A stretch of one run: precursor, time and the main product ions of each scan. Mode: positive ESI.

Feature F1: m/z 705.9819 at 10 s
84.9614(7%); 602.0258(19%); 603.0192(5%); 644.0104(100%); 645.0183(9%); 685.9756(8%); 705.9808(46%)

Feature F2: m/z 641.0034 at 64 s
518.0034(9%); 582.0215(8%); 602.0220(100%); 603.0206(20%); 617.9760(7%); 622.0298(7%); 641.0052(9%)

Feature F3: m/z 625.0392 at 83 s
393.9688(2%); 413.9762(1%); 415.9712(1%); 455.9866(2%); 475.9925(2%); 477.9884(4%); 540.0054(10%); 541.0068(1%); 558.0165(3%); 622.0292(100%); 623.0317(18%)

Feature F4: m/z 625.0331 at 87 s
393.9694(2%); 413.9756(1%); 415.9720(1%); 455.9874(2%); 475.9928(2%); 477.9889(4%); 540.0055(10%); 541.0081(1%); 558.0156(4%); 622.0291(100%); 623.0322(18%)

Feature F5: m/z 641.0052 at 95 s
517.9954(6%); 538.0082(6%); 562.0055(5%); 582.0123(10%); 602.0197(100%); 603.0228(18%)

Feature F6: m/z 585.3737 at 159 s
102.0923(38%); 123.1185(7%); 128.1064(4%); 184.1685(4%); 202.1062(50%); 228.1252(5%); 284.1838(8%); 302.1960(9%); 385.2684(7%); 386.2705(4%); 402.2141(10%); 467.3409(3%); 558.0154(11%); 585.3753(100%)

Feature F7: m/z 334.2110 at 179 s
79.0558(8%); 86.0624(8%); 98.0623(13%); 124.0746(69%); 125.0792(5%); 164.1060(100%); 165.1089(12%); 202.1075(9%); 209.1293(11%); 249.1589(19%); 331.2184(10%)

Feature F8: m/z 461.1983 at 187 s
89.0616(2%); 459.1834(33%); 461.1990(100%)

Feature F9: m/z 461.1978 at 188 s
459.1836(43%); 461.1991(100%)

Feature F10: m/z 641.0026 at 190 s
540.0063(7%); 561.9984(5%); 582.0195(14%); 602.0219(100%); 603.0300(19%); 641.0015(11%)

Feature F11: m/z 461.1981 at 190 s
102.0925(4%); 459.1813(12%); 461.2001(100%)

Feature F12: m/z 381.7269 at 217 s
72.0805(8%); 133.0831(8%); 156.1377(57%); 183.1485(100%); 184.1505(10%); 202.1058(8%); 313.2043(5%); 331.2126(10%)

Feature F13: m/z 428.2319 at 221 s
89.0613(16%); 133.0886(10%); 174.0726(7%); 202.1061(6%); 233.0670(7%); 425.2222(20%); 425.7198(22%); 426.2262(12%); 428.2288(100%)

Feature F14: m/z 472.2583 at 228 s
89.0618(8%); 90.0680(5%); 102.0933(4%); 123.1154(5%); 177.1129(4%); 202.1066(5%); 251.0773(4%); 262.1301(3%); 469.2492(16%); 469.7490(15%); 470.2506(11%); 472.2568(100%)

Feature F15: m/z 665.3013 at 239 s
104.0543(3%); 129.0985(4%); 602.0295(3%); 622.0256(18%); 665.2997(100%)

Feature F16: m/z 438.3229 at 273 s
85.0674(4%); 123.1172(6%); 195.1360(16%); 202.1049(6%); 298.1998(52%); 299.2022(7%); 338.2316(100%); 339.2330(25%); 364.2434(4%); 438.3222(62%)

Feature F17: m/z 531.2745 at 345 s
83.0519(1%); 91.0551(1%); 103.0560(1%); 107.0853(2%); 111.0437(2%); 118.0854(3%); 119.0857(100%); 120.0890(10%); 129.0549(3%); 133.0647(14%); 134.0671(1%); 135.0803(4%); 157.1013(1%); 263.1270(9%); 264.1285(1%)

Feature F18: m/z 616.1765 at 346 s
475.9953(1%); 477.9920(1%); 498.1522(2%); 499.1538(1%); 540.0043(1%); 543.1492(1%); 544.1554(1%); 555.1669(3%); 556.1669(1%); 557.1635(31%); 558.0157(1%); 558.1671(13%); 559.1691(2%); 614.1794(7%); 616.1774(100%)

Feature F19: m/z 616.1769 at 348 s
475.9987(1%); 477.9929(1%); 498.1522(1%); 540.0069(1%); 543.1533(1%); 555.1667(2%); 556.1703(1%); 557.1638(32%); 558.0166(1%); 558.1669(12%); 559.1693(2%); 614.1820(7%); 616.1772(100%)

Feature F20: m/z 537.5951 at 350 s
98.9765(54%); 119.0844(100%); 120.0910(38%); 124.9923(48%); 135.0803(61%); 146.9957(49%); 161.0117(55%); 169.0533(38%); 184.0711(46%); 185.0109(50%); 203.0253(56%); 251.0598(45%); 269.0712(38%); 331.9537(31%); 437.1929(56%); 453.1558(51%); 471.1689(54%); 490.1784(43%)

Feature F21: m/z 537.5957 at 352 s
98.9748(17%); 110.9753(24%); 119.0857(100%); 124.9907(17%); 135.0813(23%); 140.9866(19%); 142.9994(19%); 161.0111(24%); 169.0491(11%); 178.0565(14%); 184.0721(28%); 185.0151(13%); 203.0239(11%); 269.0682(11%); 277.0733(13%); 295.0865(18%); 337.0979(13%); 437.1984(13%); 453.1599(24%)

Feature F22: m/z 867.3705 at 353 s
184.0679(2%); 311.2617(2%); 333.1706(1%); 437.1922(8%); 438.1945(3%); 451.2341(1%); 453.1669(100%); 454.1701(31%); 455.1696(11%); 456.1720(1%)

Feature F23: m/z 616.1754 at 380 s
104.1087(2%); 331.9558(3%); 351.9618(2%); 393.9738(6%); 475.9966(6%); 477.9829(7%); 540.0074(12%); 555.1718(3%); 557.1628(32%); 558.0129(5%); 558.1672(9%); 559.1745(3%); 614.1850(5%); 616.1782(100%)

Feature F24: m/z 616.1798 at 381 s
184.0739(7%); 311.9392(3%); 331.9587(4%); 393.9736(6%); 415.9733(5%); 455.9872(5%); 457.9799(3%); 475.9911(5%); 477.9964(7%); 540.0071(16%); 555.1635(3%); 557.1636(25%); 558.0148(8%); 558.1671(14%); 559.1653(4%); 572.1404(3%); 614.1784(8%); 616.1771(100%)

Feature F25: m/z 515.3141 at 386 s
86.0976(4%); 104.1076(36%); 105.1111(2%); 146.9809(21%); 164.9934(2%); 176.9930(2%); 184.0726(5%); 198.9672(2%); 216.9762(2%); 240.0995(3%); 313.2730(22%); 314.2764(3%); 415.2258(3%); 449.2007(1%); 459.1551(3%); 459.2486(100%); 460.2513(16%); 461.2565(1%); 478.3278(3%); 479.3307(1%); 485.7775(2%); 515.3148(3%)

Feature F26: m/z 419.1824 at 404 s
146.9826(7%); 172.9527(2%); 221.0546(8%); 285.1081(4%); 286.1009(2%); 321.1407(13%); 322.1461(2%); 341.1801(2%); 343.1886(2%); 359.1897(5%); 419.1832(100%)

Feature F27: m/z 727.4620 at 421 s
104.1060(1%); 125.0013(1%); 184.0726(27%); 185.0745(1%); 337.2678(1%); 339.2894(4%); 340.2869(1%); 341.3113(1%); 390.2806(1%); 505.3892(1%); 724.5322(1%); 727.4609(100%)

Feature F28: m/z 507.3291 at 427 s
155.0689(1%); 171.0608(1%); 184.0715(1%); 195.0017(1%); 341.3065(1%); 367.3190(5%); 368.3235(1%); 381.1888(1%); 461.2603(4%); 462.2665(2%); 504.3158(1%); 507.3295(100%)

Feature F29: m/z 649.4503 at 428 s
184.0726(22%); 185.0757(2%); 511.3593(2%); 633.1856(2%); 634.1840(1%); 647.1949(2%); 649.4502(100%)

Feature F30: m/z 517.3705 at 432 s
184.0717(2%); 385.2714(2%); 449.1993(3%); 514.3116(2%); 517.3705(100%)

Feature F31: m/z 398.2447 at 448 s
184.0750(4%); 331.2163(6%); 337.2036(11%); 357.2292(4%); 398.2439(100%)

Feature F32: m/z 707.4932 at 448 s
133.0864(1%); 184.0727(28%); 185.0755(4%); 186.0791(1%); 311.2978(1%); 339.2840(1%); 340.2921(2%); 341.2939(1%); 707.4929(100%)

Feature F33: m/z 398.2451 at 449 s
184.0721(3%); 190.9599(3%); 337.2124(7%); 339.2173(8%); 357.2230(3%); 398.2453(100%)

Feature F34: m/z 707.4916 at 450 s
124.9970(3%); 184.0726(100%); 185.0778(9%); 340.2935(4%); 523.4067(3%); 707.4921(88%)

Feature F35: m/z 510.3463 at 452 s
89.0596(9%); 133.0848(12%); 184.0739(6%); 311.2935(100%); 312.2998(32%); 337.2020(5%); 508.5793(8%); 510.3465(10%)

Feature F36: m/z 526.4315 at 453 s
89.0614(74%); 104.1092(25%); 133.0850(88%); 155.0098(16%); 177.1119(24%); 184.0726(100%); 221.1369(19%); 327.1996(74%); 341.3016(64%); 342.3082(35%); 524.3339(20%)

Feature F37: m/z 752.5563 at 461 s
129.0542(5%); 146.9812(16%); 184.0716(100%); 185.0754(8%); 330.2759(5%); 361.2702(52%); 362.2778(11%); 389.3019(10%); 392.2828(6%); 398.2490(7%); 570.5182(31%); 571.5268(14%); 611.5340(10%); 613.5521(29%); 614.5670(6%); 694.5151(32%); 695.5251(13%); 697.4737(9%); 707.5059(10%); 750.4587(17%); 750.5362(9%)

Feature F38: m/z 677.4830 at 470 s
184.0716(13%); 491.3835(1%); 675.4136(1%); 677.4817(100%)

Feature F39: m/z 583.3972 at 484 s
133.0854(3%); 519.2637(4%); 558.0135(6%); 583.3925(100%)

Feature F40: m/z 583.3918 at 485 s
184.0726(3%); 371.2418(3%); 558.0170(3%); 583.3952(100%)

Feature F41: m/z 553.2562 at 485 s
337.2080(4%); 339.2263(2%); 419.1836(5%); 506.3625(5%); 553.2565(100%)

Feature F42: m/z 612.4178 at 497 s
184.0713(2%); 283.2602(2%); 609.3855(2%); 612.4139(100%)

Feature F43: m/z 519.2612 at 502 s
515.3915(1%); 516.3954(11%); 517.3908(3%); 519.2606(100%)

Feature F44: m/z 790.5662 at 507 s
86.0970(2%); 97.1022(1%); 125.0000(2%); 146.9813(11%); 184.0724(100%); 185.0753(8%); 186.0778(1%); 585.5206(2%); 587.5418(3%); 603.5358(12%); 604.5374(5%); 605.5468(4%); 606.5518(2%); 607.5054(4%); 609.5197(2%); 731.4992(10%); 732.5049(4%); 733.5141(14%); 734.5178(4%); 787.6028(3%); 788.6074(1%); 790.5684(11%)

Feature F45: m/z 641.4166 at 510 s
175.1342(11%); 255.2329(17%); 283.2600(19%); 311.2942(17%); 389.2483(18%); 478.3343(11%); 505.3296(11%); 621.4266(13%); 638.4019(16%); 639.3934(100%)

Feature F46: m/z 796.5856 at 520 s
86.0979(2%); 124.9998(1%); 146.9810(12%); 184.0723(100%); 185.0756(6%); 588.5507(1%); 655.5654(15%); 656.5665(7%); 657.5775(3%); 697.4721(2%); 733.5176(3%); 734.5172(6%); 735.4939(2%); 737.5070(2%); 756.5554(3%); 773.5112(2%); 780.5464(2%); 793.5897(4%); 794.5250(4%); 794.5994(7%); 795.0236(2%); 796.5955(3%)

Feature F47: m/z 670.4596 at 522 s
184.0702(3%); 283.2621(5%); 311.2970(6%); 667.4188(3%); 668.4443(3%); 668.6219(5%); 670.4560(100%)

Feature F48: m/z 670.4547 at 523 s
184.0741(4%); 283.2596(3%); 311.2939(3%); 667.4205(4%); 670.4571(100%)

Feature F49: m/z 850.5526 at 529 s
86.0973(4%); 146.9813(31%); 162.9583(3%); 184.0719(51%); 185.0764(4%); 305.9824(4%); 577.5154(5%); 578.5209(3%); 599.4971(21%); 600.5081(5%); 723.4974(37%); 724.5005(13%); 782.4590(3%); 782.5698(100%); 783.5706(39%); 784.5753(8%); 789.4818(5%); 792.5913(4%); 793.5997(4%); 846.5513(4%); 848.5576(6%); 850.5454(6%)

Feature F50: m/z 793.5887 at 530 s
86.0978(6%); 146.9814(23%); 164.9944(3%); 184.0720(100%); 185.0753(6%); 341.3058(3%); 587.5379(5%); 605.5489(25%); 606.5534(16%); 607.5590(5%); 609.5176(5%); 655.5674(14%); 656.5714(6%); 731.4987(7%); 732.5003(4%); 733.5139(18%); 734.5206(7%); 735.4985(3%); 756.5526(4%); 790.5773(4%); 791.5665(4%); 793.5944(10%)

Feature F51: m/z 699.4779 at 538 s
117.0918(3%); 135.1161(2%); 184.0740(2%); 279.2688(2%); 313.2759(4%); 339.2902(10%); 340.2946(2%); 447.2800(2%); 563.5439(2%); 633.1374(2%); 696.4727(2%); 699.4776(100%)

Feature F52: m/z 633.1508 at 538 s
223.0638(20%); 225.0600(10%); 226.9512(8%); 287.0049(6%); 299.0630(12%); 300.0613(11%); 301.0587(13%); 329.2376(7%); 355.0688(7%); 356.0682(10%); 357.0681(17%); 360.0293(6%); 361.0238(10%); 630.0815(26%); 630.4168(28%); 630.7515(21%); 631.0860(7%); 631.4589(7%); 633.1514(100%)

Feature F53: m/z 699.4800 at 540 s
184.0720(7%); 265.2502(2%); 279.2679(3%); 313.2713(2%); 331.2015(2%); 337.2733(4%); 339.2875(20%); 364.2647(5%); 699.4783(100%)

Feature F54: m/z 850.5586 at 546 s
86.0980(7%); 146.9807(35%); 164.9916(4%); 184.0730(21%); 577.5242(11%); 578.5195(4%); 599.5034(16%); 600.5042(8%); 663.4902(3%); 665.5090(4%); 723.4911(29%); 724.4969(15%); 725.4940(3%); 782.4621(5%); 782.5666(100%); 783.5703(50%); 784.5715(9%); 789.4987(6%); 790.5073(3%); 846.5728(5%); 847.5534(4%); 848.5627(6%)

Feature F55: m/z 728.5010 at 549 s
125.0021(3%); 146.9820(3%); 157.1053(2%); 164.0073(2%); 184.0721(100%); 185.0766(2%); 307.2996(2%); 313.2701(2%); 337.2707(12%); 338.2761(3%); 339.2878(13%); 340.2937(3%); 390.2760(2%); 392.2885(3%); 505.3294(2%); 585.4954(2%); 587.5419(2%); 589.5500(2%); 669.4762(3%); 725.4625(2%); 726.5261(4%); 728.4982(78%)

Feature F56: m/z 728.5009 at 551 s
121.1000(2%); 124.9985(2%); 161.1331(2%); 184.0724(100%); 265.2540(2%); 308.2938(2%); 337.2740(16%); 338.2751(3%); 339.2881(14%); 340.2895(4%); 390.2786(2%); 392.2929(4%); 523.4769(2%); 587.5413(2%); 589.5475(3%); 669.4786(4%); 682.4932(2%); 683.4946(3%); 725.4622(2%); 725.5092(2%); 726.5338(2%); 728.4976(81%)

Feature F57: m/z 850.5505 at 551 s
146.9828(21%); 184.0726(24%); 577.5236(8%); 578.5177(3%); 599.4995(18%); 600.5024(6%); 663.4949(4%); 664.4951(4%); 666.5174(3%); 723.4958(39%); 724.4977(16%); 782.4162(3%); 782.5674(100%); 783.5712(52%); 784.5764(14%); 785.5752(3%); 789.4991(7%); 792.5909(5%); 846.5767(7%); 847.0811(4%); 847.5674(4%); 848.5613(9%)

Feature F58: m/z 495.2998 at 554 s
90.9781(1%); 158.9625(1%); 184.0728(1%); 270.3148(1%); 495.3000(100%)

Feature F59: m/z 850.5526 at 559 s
86.0969(13%); 146.9820(37%); 164.9899(4%); 184.0731(39%); 577.5182(16%); 578.5137(5%); 599.5028(32%); 600.5077(10%); 663.4948(6%); 664.5006(7%); 723.4969(33%); 724.4958(16%); 725.4997(5%); 782.5663(100%); 783.5709(50%); 784.5765(17%); 788.4968(7%); 789.5055(4%); 792.5988(3%); 847.5136(3%); 848.5699(10%); 850.5607(4%)

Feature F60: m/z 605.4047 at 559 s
86.0985(5%); 104.1082(21%); 184.0718(100%); 200.9511(5%); 258.1095(8%); 425.3990(6%); 590.4598(8%); 602.4708(17%); 603.4484(4%); 605.4039(41%)

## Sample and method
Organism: Mus musculus
MS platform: impact
Preparation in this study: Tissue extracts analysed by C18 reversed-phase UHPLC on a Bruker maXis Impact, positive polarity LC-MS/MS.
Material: cervix
Method: C18 RP-UHPLC positive maXis Impact
Treatment: Candida colonization
Accession: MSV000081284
